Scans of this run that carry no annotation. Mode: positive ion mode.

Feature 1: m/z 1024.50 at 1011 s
499.2278	8
502.3191	7
520.3400	91
521.3434	37
522.3456	6
542.3143	37
543.3307	12
544.3154	5
558.2958	100
559.2994	36
560.2844	15
561.2976	7
582.3009	6
583.2823	4
616.1739	6
624.4463	4
1001.5222	5
1003.8932	5
1004.3806	5
1004.5785	5
1006.3514	5
1006.5366	7
1008.4810	6
1013.5456	5
1013.6778	5
1018.5532	6
1020.5327	4
1021.6194	13

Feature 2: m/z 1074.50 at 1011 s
499.2200	5
520.3375	9
521.3546	4
542.3182	24
543.3241	9
544.3356	3
558.2936	100
559.2956	35
560.2968	10
561.3106	4
568.3403	4
606.2825	5
1055.6459	3
1059.5564	11
1060.5835	4
1061.5298	4
1061.6580	64
1062.6547	36
1063.6597	32
1064.4888	4
1064.6581	16
1064.9686	5
1065.6058	4
1066.5370	3
1066.6923	5
1067.5735	4
1068.6541	4

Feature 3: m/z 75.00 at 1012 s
53.0012	11
53.0373	3
58.0663	4
58.8761	4
59.0486	100
60.0813	6
61.0273	4
61.0389	7
69.0441	9

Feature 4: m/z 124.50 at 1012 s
55.0559	7
57.0653	18
58.0658	57
59.0502	28
59.0722	15
65.0395	20
68.0519	5
70.0668	7
72.0839	12
73.0658	9
77.0387	7
78.0307	5
80.0495	5
91.0548	4
93.0362	4
93.0594	6
100.0754	6
106.0656	7
107.0774	7
109.0106	7
114.0928	11
117.0901	7
118.0867	100
119.0913	16
120.0858	9
121.0297	16
121.0917	9
122.0950	6

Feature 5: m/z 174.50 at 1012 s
55.0553	15
91.0546	12
93.0672	12
102.0929	24
105.0719	18
107.0498	20
107.0829	13
117.0711	14
130.0642	12
131.0817	14
132.0847	13
134.0638	13
135.0446	43
135.1056	31
136.0454	15
145.0646	12
147.0735	12
149.0246	59
151.1017	16
152.1440	19
158.0999	16
158.1548	100
159.1585	17
162.1150	25
163.0400	15
163.1235	18
170.0973	18
171.1531	21

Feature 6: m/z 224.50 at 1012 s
73.0642	15
77.0388	15
79.0520	16
91.0542	21
109.1046	13
117.0679	22
119.0505	19
121.0313	20
122.0655	12
129.0676	13
145.1013	13
149.0255	100
159.0658	40
160.0693	18
161.0957	19
163.0668	14
163.1175	17
165.0582	26
173.0869	33
177.0532	15
177.1306	12
200.0996	13
205.1595	49
206.1644	12
214.2519	16
217.1081	15
219.1752	16
222.1169	27

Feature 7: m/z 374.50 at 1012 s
59.0479	27
85.0269	17
115.1089	10
149.0234	28
165.0888	13
173.1496	36
221.1507	9
301.1800	9
305.2457	8
309.2023	10
327.2393	11
331.2432	13
333.2043	18
334.2050	9
337.2559	12
341.2213	11
355.0849	17
355.2323	12
356.2820	10
357.2771	18
358.0594	10
358.2838	8
365.2852	93
366.2900	32
369.2752	45
370.2778	16
371.2420	15
372.3078	100

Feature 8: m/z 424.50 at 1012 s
207.0361	7
221.0841	7
227.1608	13
319.2420	7
337.2562	10
355.2645	7
357.2800	20
369.2800	100
370.2844	29
371.2870	7
375.3008	8
385.1567	6
387.2916	79
388.2910	21
389.2970	7
393.2959	6
399.2634	7
401.2802	7
403.2462	56
404.2546	14
405.2564	10
405.3017	14
406.2920	9
407.2806	13
412.2158	7
413.1957	6
415.2443	6
422.3241	25

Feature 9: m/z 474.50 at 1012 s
104.1058	9
147.0668	7
184.0727	28
221.0814	11
263.2362	10
295.1039	10
337.2754	100
338.2788	28
341.0178	21
369.1278	11
417.2441	8
429.0866	18
430.0820	7
431.0862	9
437.3171	7
445.1147	25
446.1184	14
447.1171	9
454.3472	8
455.3079	7
457.2354	9
460.2781	44
461.1696	8
461.2663	63
462.1458	8
462.2788	20
463.2678	9
468.3449	16

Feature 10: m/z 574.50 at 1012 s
86.0966	4
104.1067	24
184.0729	20
499.2213	64
500.2255	25
501.2238	13
520.3391	9
521.3467	3
550.3269	8
558.2918	100
559.2960	75
560.2954	42
561.2970	14
564.2452	5
568.3367	63
569.3419	31
570.3461	7

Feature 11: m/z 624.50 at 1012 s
104.1069	4
355.0664	12
356.0691	4
483.2464	4
499.2192	7
520.3439	4
542.3228	15
543.3249	4
547.2212	13
548.2272	5
557.1636	8
558.1680	4
558.2949	46
559.2970	15
560.2974	6
606.2971	52
607.2972	21
608.3023	12
609.3059	4
610.1845	20
611.1867	12
612.1831	9
614.1765	9
615.1703	5
616.1774	100
617.1788	51
618.1764	14
619.2300	3

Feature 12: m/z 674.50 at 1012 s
227.1996	5
313.1536	5
341.0160	5
429.0867	6
499.2222	5
542.3235	7
543.3196	4
557.1735	6
558.2943	32
559.2941	15
610.1454	10
614.1826	9
615.1693	4
616.1777	100
617.1783	41
618.1844	13
638.1610	6
653.3578	4
654.1365	32
655.1353	10
655.3015	6
657.3586	6
659.2610	4
661.2750	11
665.4074	4
668.3569	6
669.3112	4
672.1409	4

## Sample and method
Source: Homo sapiens
MS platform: TripleTOF 5600+
Method: SWATH positive mode
Material: serum
Clinical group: NASH without carcinoma
Data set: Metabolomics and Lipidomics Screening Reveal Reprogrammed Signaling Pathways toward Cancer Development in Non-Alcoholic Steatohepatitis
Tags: NASH, HCC, Cancer, Metabolomics
Repository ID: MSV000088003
